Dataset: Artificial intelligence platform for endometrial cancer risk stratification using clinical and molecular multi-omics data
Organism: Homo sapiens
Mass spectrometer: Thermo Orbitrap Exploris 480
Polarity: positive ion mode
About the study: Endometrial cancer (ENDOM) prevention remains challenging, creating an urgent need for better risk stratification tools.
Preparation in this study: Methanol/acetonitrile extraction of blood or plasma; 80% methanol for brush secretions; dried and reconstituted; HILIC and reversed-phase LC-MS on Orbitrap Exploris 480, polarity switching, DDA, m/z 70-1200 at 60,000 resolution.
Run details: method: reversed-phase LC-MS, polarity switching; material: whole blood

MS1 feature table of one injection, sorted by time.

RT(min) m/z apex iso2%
10.26 118.129 9.8e5 -
10.26 772.548 6.3e5 -
10.26 138.089 5.0e5 -
10.27 477.464 8.1e5 -
10.28 813.683 7.3e5 -
10.28 687.543 5.8e5 -
10.29 86.729 3.9e6 -
10.29 86.840 2.0e6 -
10.29 802.535 1.3e6 -
10.29 838.607 1.2e6 -
10.29 897.668 9.5e5 -
10.30 102.123 2.6e6 -
10.30 157.170 2.3e6 -
10.30 818.510 1.0e6 -
10.30 839.635 7.6e5 -
10.30 73.084 7.5e5 -
10.31 592.470 7.8e5 -
10.33 858.601 1.8e6 -
10.33 704.521 1.1e6 -
10.33 740.523 7.2e5 -
10.33 702.539 7.0e5 -
10.34 84.062 1.6e6 -
10.34 838.631 1.1e6 -
10.34 816.589 8.0e5 -
10.34 84.173 6.9e5 -
10.34 778.535 6.7e5 -
10.34 81.171 5.8e5 -
10.34 848.654 5.1e5 -
10.35 764.521 2.3e6 -
10.35 623.504 1.1e6 -
10.37 899.684 5.2e6 20
10.37 768.553 2.7e6 -
10.37 102.123 1.8e6 -
10.37 820.524 1.4e6 -
10.37 537.535 1.2e6 -
10.37 873.669 1.0e6 -
10.37 92.510 5.4e5 -
10.38 89.619 6.9e6 -
10.38 913.699 3.3e6 16
10.38 887.683 9.5e5 -
10.38 951.713 7.8e5 -
10.38 949.700 7.5e5 -
10.38 963.715 6.7e5 -
10.38 638.656 5.3e5 -
10.39 937.700 6.5e6 22
10.39 909.668 6.8e5 -
10.39 142.123 5.0e5 -
10.40 844.525 3.5e6 -
10.40 89.842 1.0e6 -
10.41 89.731 3.9e6 -
10.41 864.622 3.2e6 -
10.41 828.551 2.8e6 -
10.42 536.165 1.1e6 -
10.42 874.672 7.0e5 -
10.45 716.639 9.0e5 -
10.45 122.096 5.0e5 -
10.46 797.624 1.2e6 -
10.46 522.597 5.8e5 -
10.47 116.112 4.9e5 -
10.48 77.951 8.9e5 -
10.49 675.543 4.7e6 11
10.49 796.621 2.3e6 -
10.50 445.367 6.0e6 -
10.50 764.559 1.6e6 -
10.50 794.567 1.2e6 -
10.50 744.590 9.3e5 -
10.50 430.378 5.0e5 -
10.51 116.143 3.1e6 -
10.51 157.170 2.5e6 -
10.51 102.133 2.0e6 -
10.51 627.534 1.5e6 -
10.51 727.574 1.4e6 -
10.51 766.535 1.1e6 -
10.51 625.519 7.2e5 -
10.51 138.089 5.4e5 -
10.51 88.115 4.7e5 -
10.52 812.543 1.7e6 -
10.52 143.154 8.3e5 -
10.52 524.371 5.2e5 -
10.54 834.600 4.6e6 -
10.54 820.584 2.2e6 -
10.54 748.527 1.6e6 -
10.54 774.543 1.4e6 -
10.54 740.521 1.3e6 -
10.54 215.175 9.1e5 -
10.55 792.589 2.8e6 15
10.55 740.558 6.6e5 -
10.56 89.843 3.0e6 -
10.56 866.639 1.8e6 -
10.56 770.568 1.7e6 -
10.56 89.955 1.5e6 -
10.57 925.699 4.5e6 -
10.57 744.554 4.5e6 15
10.57 939.715 3.4e6 19
10.57 846.540 1.5e6 -
10.57 816.590 9.0e5 -
10.57 88.116 7.7e5 -
10.58 885.669 9.6e5 -
10.58 305.303 5.4e5 -
10.59 87.064 5.7e6 -
10.59 87.176 1.5e6 -
10.59 99.966 8.3e5 -
10.59 101.523 5.6e5 -
10.60 102.123 3.2e6 -
10.61 102.122 1.6e6 -
10.62 820.525 3.8e6 -
10.62 102.135 1.3e6 -
10.62 201.160 8.6e5 -
10.62 146.150 5.2e5 -
10.62 134.100 5.1e5 -
10.64 790.573 3.3e6 -
10.64 103.125 2.6e6 -
10.65 102.123 3.5e6 -
10.65 104.135 1.2e6 -
10.65 782.447 6.8e5 -
10.66 782.474 1.9e6 -
10.66 782.493 1.6e6 -
10.66 131.154 1.1e6 -
10.66 115.123 9.2e5 -
10.66 817.592 7.2e5 -
10.66 120.129 6.8e5 -
10.66 172.170 6.8e5 -
10.66 102.136 5.5e5 -
10.67 101.120 3.8e6 -
10.67 144.175 1.7e6 -
10.67 772.621 7.3e5 -
10.67 776.580 5.7e5 -
10.68 114.128 4.3e6 -
10.68 130.159 1.7e6 -
10.68 89.109 1.2e6 -
10.68 821.587 9.9e5 -
10.68 133.145 8.1e5 -
10.68 266.244 7.6e5 -
10.69 116.143 4.1e6 -
10.69 144.138 2.9e6 -
10.69 766.574 2.7e6 -
10.69 101.107 2.4e6 -
10.69 73.076 1.4e6 -
10.69 87.092 1.1e6 -
10.70 74.097 4.3e6 -
10.70 98.097 1.8e6 -
10.70 289.285 1.3e6 -
10.70 160.170 7.9e5 -
10.71 101.120 4.5e6 -
10.71 126.128 8.9e5 -
10.72 117.139 3.3e6 -
10.72 277.285 2.3e6 -
10.72 117.102 1.8e6 -
10.72 115.136 1.6e6 -
10.72 88.108 1.1e6 -
10.72 836.607 6.2e5 -
10.72 102.114 4.7e5 -
10.74 818.602 6.4e5 -
10.75 831.572 1.6e6 -
10.75 275.270 1.4e6 -
10.76 118.128 1.6e6 -
10.76 101.116 1.3e6 -
10.76 119.129 1.2e6 -
10.76 627.534 1.1e6 -
10.76 83.086 8.0e5 -
10.77 221.222 3.5e6 -
10.77 350.015 2.0e6 -
10.77 889.530 1.8e6 -
10.77 88.076 1.5e6 -
10.78 293.098 6.4e6 -
10.78 780.552 2.8e6 -
10.78 349.017 1.8e6 -
10.79 346.021 1.5e6 -
10.80 107.967 1.7e6 -
10.80 381.026 6.0e5 -
10.81 786.601 2.9e6 -
10.81 337.062 2.4e6 -
10.81 359.044 1.1e6 -
10.81 368.003 7.8e5 -
10.81 573.949 5.4e5 -
10.82 508.003 2.2e6 -
10.82 164.920 1.6e6 -
10.82 830.566 1.5e6 -
10.82 551.967 1.2e6 -
10.82 510.356 9.3e5 -
10.82 271.973 6.9e5 -
10.82 482.360 6.0e5 -
10.83 546.353 5.3e6 -
10.83 544.339 5.1e6 -
10.83 760.584 4.4e6 -
10.83 84.081 3.1e6 -
10.83 542.322 2.8e6 -
10.83 828.551 1.8e6 -
10.83 459.248 1.6e6 -
10.83 529.985 1.5e6 -
10.83 494.324 1.3e6 -
10.83 478.329 8.7e5 -
10.83 254.983 7.4e5 -
10.83 568.339 6.6e5 -
10.83 482.324 6.3e5 -
10.83 721.507 6.2e5 -
10.83 545.402 5.7e5 -
10.85 118.086 7.8e5 -
10.85 429.319 5.8e5 -
10.86 473.345 9.0e5 -
